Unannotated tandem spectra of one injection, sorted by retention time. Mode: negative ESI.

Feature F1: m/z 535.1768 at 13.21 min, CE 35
'191.002','100';'192.033','31';'193.022','51'

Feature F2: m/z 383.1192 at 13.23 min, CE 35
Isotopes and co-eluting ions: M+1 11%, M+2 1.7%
'191.034','100'

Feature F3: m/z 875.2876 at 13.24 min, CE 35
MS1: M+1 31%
'540.107','18';'591.591','100';'748.182','80'

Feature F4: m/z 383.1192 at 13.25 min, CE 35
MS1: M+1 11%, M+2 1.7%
'191.094','100';'192.103','94'

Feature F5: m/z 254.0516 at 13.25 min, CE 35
'191.069','100'

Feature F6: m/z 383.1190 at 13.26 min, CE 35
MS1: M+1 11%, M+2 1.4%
'191.060','98';'192.089','100'

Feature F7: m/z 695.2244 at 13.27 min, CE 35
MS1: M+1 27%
'323.417','92';'663.320','100'

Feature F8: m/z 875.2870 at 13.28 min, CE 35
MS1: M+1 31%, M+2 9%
'646.293','87';'748.061','43';'789.555','27';'790.485','100';'846.874','61'

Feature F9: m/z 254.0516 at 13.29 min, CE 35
'191.125','100';'203.998','3';'210.344','6';'212.098','2'

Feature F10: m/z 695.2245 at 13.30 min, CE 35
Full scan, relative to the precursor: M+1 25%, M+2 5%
'353.214','16';'503.378','100';'532.912','2'

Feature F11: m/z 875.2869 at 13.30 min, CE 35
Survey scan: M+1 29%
'749.190','100'

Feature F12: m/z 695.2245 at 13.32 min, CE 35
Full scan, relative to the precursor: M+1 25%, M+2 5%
'503.211','100';'504.292','35'

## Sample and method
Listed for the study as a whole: Petroselinum crispum, blank sample
Instrument: LTQ-FT (Thermo Fisher Scientific)
Run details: organism: Petroselinum crispum; cultivar: Paramount; treatment: cultivation shelf grown; tissue: shoot
Data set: LC-MS analysis of parsley
